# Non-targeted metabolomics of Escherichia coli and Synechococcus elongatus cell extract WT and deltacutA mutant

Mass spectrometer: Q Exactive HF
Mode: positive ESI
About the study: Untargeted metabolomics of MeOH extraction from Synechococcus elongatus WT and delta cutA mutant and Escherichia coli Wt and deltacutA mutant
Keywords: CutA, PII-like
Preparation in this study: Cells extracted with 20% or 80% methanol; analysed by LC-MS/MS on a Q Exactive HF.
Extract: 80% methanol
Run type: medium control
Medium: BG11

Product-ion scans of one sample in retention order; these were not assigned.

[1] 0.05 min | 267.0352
73.0473 999
91.0578 800
218.8753 212
227.0224 95
229.0011 362
230.9996 73
251.0044 84
252.9830 306
265.0198 251
267.0351 321

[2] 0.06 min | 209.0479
57.7447 400
74.2465 376
175.9281 377
209.0477 999

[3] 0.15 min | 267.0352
73.0474 999
91.0578 809
211.0270 55
227.0225 101
229.0008 357
230.9987 63
251.0042 83
252.9831 222
265.0196 206
267.0348 222

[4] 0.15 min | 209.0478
192.9812 146
207.0336 157
209.0476 999

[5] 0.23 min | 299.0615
224.0160 160
225.0436 120
227.0378 132
256.1791 119
260.7191 104
268.9971 251
269.9776 148
283.0501 231
285.0280 999
299.0612 192

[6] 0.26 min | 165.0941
57.0341 112
73.0474 565
75.0266 65
91.0578 999
93.0371 96
103.0576 119
109.1013 45
114.0736 56
119.0522 47
129.0543 41

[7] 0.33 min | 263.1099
63.9339 45
80.9483 220
82.9449 60
92.8756 49
115.0367 154
165.1139 44
171.0632 134
263.1096 999

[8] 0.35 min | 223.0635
56.9654 127
73.0474 128
91.0576 143
131.0016 418
149.0121 999
167.0222 209
172.0272 75
207.0332 111
209.0105 180
223.0663 279

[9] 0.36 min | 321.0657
114.0373 56
142.9821 98
154.9814 227
172.9932 83
180.9970 112
199.0080 494
211.0079 229
221.8194 66
221.8404 66
229.0187 999

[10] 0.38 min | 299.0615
101.0951 54
188.1320 59
220.1436 164
283.0292 159
285.0293 173
299.0609 999

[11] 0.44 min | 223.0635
56.9655 143
73.0473 156
91.0575 159
98.9756 61
131.0016 390
149.0122 999
167.0227 131
207.0328 130
209.0120 205
223.0646 358

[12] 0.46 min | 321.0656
142.9821 50
154.9820 224
172.9928 92
180.9975 64
199.0079 480
211.0074 228
221.8219 66
229.0186 999

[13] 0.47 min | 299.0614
201.1523 39
223.7908 37
281.0508 90
283.0288 234
285.0282 79
299.0612 999

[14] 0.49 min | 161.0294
85.0138 65
103.0245 163
121.0349 61
133.0346 999
133.0649 198
133.1012 43
151.0451 285
156.0505 52
161.0294 526

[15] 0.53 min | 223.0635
56.9655 198
73.0475 131
91.0579 109
131.0016 449
144.0689 72
149.0121 999
167.0226 189
207.0334 180
209.0122 216
223.0657 427

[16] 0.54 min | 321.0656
142.9824 46
154.9819 237
172.9923 68
180.9975 114
199.0079 468
211.0079 239
223.1946 65
229.0184 999

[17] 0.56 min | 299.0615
51.9323 61
174.0818 54
217.9361 300
281.0518 57
283.0305 202
285.0268 153
289.2332 64
299.0613 999

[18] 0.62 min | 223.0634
56.9654 162
73.0473 141
91.0575 135
112.9909 72
131.0016 448
149.0119 999
167.0228 228
207.0328 164
209.0116 266
223.0646 366

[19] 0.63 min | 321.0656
154.9811 193
168.9973 57
172.9924 46
180.9977 94
199.0081 481
211.0074 175
229.0185 999
319.2040 41

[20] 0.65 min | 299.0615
117.8410 62
217.9323 284
234.1358 65
266.9989 60
281.0519 114
283.0294 147
285.0302 106
299.0613 999

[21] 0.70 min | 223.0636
56.9654 210
73.0474 157
91.0578 154
131.0015 529
149.0121 999
167.0226 156
207.0332 212
209.0110 272
217.7705 283
223.0655 353

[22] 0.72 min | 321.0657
142.9822 48
154.9817 190
172.9928 81
180.9976 52
199.0074 388
204.8347 44
211.0079 203
219.1610 143
229.0186 999

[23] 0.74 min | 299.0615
73.0470 75
159.0993 66
159.8082 50
217.9459 280
283.0305 280
285.0286 98
294.2723 57
299.0612 999

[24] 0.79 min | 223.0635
56.9654 187
100.9909 62
112.9911 60
131.0016 493
149.0121 999
167.0226 206
172.0281 64
207.0327 51
209.0116 64
223.0644 85

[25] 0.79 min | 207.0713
103.0244 150
115.0243 103
133.0346 999
151.0452 262
159.0502 466
164.9844 95
171.0503 94
177.0608 186
189.0608 90
207.0713 777

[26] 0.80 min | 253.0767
133.0350 203
161.0295 999
207.0712 141

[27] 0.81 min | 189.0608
85.0136 35
103.0242 73
115.0243 96
121.0339 30
133.0346 591
151.0452 148
159.0504 145
171.0500 43
177.0609 69
189.0606 999

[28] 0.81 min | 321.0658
173.0142 171
189.0092 195
191.0249 191
217.0405 174
219.0199 170
235.0511 164
247.0151 257
247.0509 155
265.0252 199
275.0460 999

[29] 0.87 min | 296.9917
73.0474 306
131.0014 200
149.0123 294
183.0119 414
205.0388 272
228.9451 201
241.0021 370
266.9998 380
268.9967 903
283.0302 999

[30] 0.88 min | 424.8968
90.9771 999
220.9345 529
288.9214 135

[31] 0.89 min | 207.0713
85.0140 57
103.0244 133
115.0242 93
133.0346 999
151.0452 271
159.0502 467
171.0500 85
177.0608 161
189.0608 96
207.0713 721

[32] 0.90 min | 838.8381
90.9771 477
158.9641 471
226.9514 999
294.9377 58
362.9268 186
430.9149 57

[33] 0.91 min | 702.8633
90.9771 667
158.9640 608
226.9514 999
362.9248 62

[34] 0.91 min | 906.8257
90.9771 443
158.9640 461
226.9514 999
294.9384 48
362.9258 198
430.9109 85

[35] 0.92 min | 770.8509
90.9771 544
158.9642 506
226.9514 999
362.9243 92

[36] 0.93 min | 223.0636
56.9655 187
91.0577 69
100.9911 70
112.9911 63
131.0016 514
149.0121 999
167.0227 192
172.0284 57
209.0114 97
223.0642 109

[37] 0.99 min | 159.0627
55.9352 44
57.0706 110
70.0659 39
72.0452 42
85.0288 41
117.0703 52
131.0609 40
131.0860 94
146.9607 39
159.0632 999

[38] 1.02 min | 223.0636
56.9654 113
73.0475 82
91.0577 100
112.9912 65
131.0018 569
149.0121 999
167.0223 175
207.0332 119
209.0118 190
223.0658 270

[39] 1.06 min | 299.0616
73.0474 77
217.9407 225
266.9977 47
281.0511 49
283.0289 193
285.0268 99
299.0614 999

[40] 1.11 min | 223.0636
56.9653 126
73.0472 198
91.0574 153
131.0016 425
149.0121 999
159.0627 168
167.0224 175
207.0319 143
209.0126 322
223.0651 549

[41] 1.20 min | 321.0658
74.0973 60
111.1386 52
142.9817 56
154.9814 220
168.9982 79
172.9928 70
199.0084 469
211.0081 202
228.9792 77
229.0189 999

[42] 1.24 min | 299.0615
60.0038 36
73.0475 40
217.9413 196
254.9799 37
264.2560 35
281.0508 75
283.0295 175
285.0306 52
299.0615 999

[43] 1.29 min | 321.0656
142.9815 64
154.9817 209
168.9973 58
172.9926 68
180.9970 91
199.0079 442
211.0078 160
224.0471 64
228.9779 52
229.0185 999

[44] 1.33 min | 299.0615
174.0912 61
217.9381 210
268.9977 59
281.0511 87
283.0301 210
285.0277 98
299.0612 999

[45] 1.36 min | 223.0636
56.9656 199
73.0473 156
91.0578 173
131.0016 385
149.0121 999
167.0225 211
172.0283 78
207.0334 189
209.0120 354
223.0652 410

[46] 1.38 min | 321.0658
142.9822 85
154.9816 232
168.9974 73
172.9924 96
180.9967 124
199.0082 470
211.0079 193
228.9784 54
229.0185 999
229.0443 59

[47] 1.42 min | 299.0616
94.1191 59
102.9785 58
167.1321 53
217.9350 103
217.9604 185
266.9975 70
281.0490 85
283.0294 193
285.0286 130
299.0616 999

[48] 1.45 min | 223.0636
56.9653 210
73.0472 148
91.0577 201
100.9915 78
131.0017 422
149.0120 999
167.0228 131
207.0334 161
209.0120 289
223.0655 461

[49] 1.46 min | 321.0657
142.9822 59
154.9822 197
172.9929 76
180.9975 89
199.0078 403
211.0082 171
219.1635 131
228.9692 56
229.0187 999
246.9812 70

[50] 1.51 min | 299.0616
75.1064 38
91.0581 50
148.1650 47
218.8953 42
222.1444 77
228.8090 40
281.0505 111
283.0311 151
285.0272 79
299.0613 999

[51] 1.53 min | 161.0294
85.0139 86
91.0548 44
103.0244 168
121.0346 82
131.0191 51
133.0346 999
133.0644 195
133.1008 55
151.0451 351
161.0295 647

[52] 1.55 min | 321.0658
154.9820 220
168.9971 50
172.9924 99
180.9971 102
199.0081 571
211.0085 256
219.1529 74
219.1772 82
229.0184 999
246.9807 68

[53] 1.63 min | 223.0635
56.9655 203
73.0474 170
91.0578 148
131.0017 409
149.0120 999
167.0225 181
172.0279 96
207.0330 127
209.0113 351
223.0646 492

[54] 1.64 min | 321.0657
154.9812 197
172.9920 83
180.9977 110
199.0075 394
211.0076 187
223.8881 47
228.9693 43
229.0184 999
246.9812 96

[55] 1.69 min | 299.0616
58.9681 32
81.0716 33
150.1044 35
226.0677 35
266.7885 31
281.0505 64
283.0293 187
299.0614 999

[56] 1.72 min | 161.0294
85.0137 99
103.0240 142
105.0703 48
121.0344 74
131.0189 50
133.0347 999
133.0649 235
151.0450 363
156.0512 51
161.0294 687

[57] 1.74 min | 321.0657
154.9815 218
168.9968 55
172.9925 75
180.9980 79
199.0081 423
211.0083 181
223.8049 55
228.9713 52
229.0186 999
246.9791 70

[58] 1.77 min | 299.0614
66.0421 41
281.0530 96
283.0293 188
285.0282 115
299.0615 999

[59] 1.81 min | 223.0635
56.9654 164
73.0473 137
91.0577 195
131.0014 377
149.0120 999
167.0226 185
207.0330 205
209.0123 231
220.0748 107
223.0653 405

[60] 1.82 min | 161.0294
85.0139 108
103.0243 228
119.0852 70
121.0350 87
131.0190 51
133.0347 999
133.0650 176
151.0454 289
156.0501 51
161.0294 749
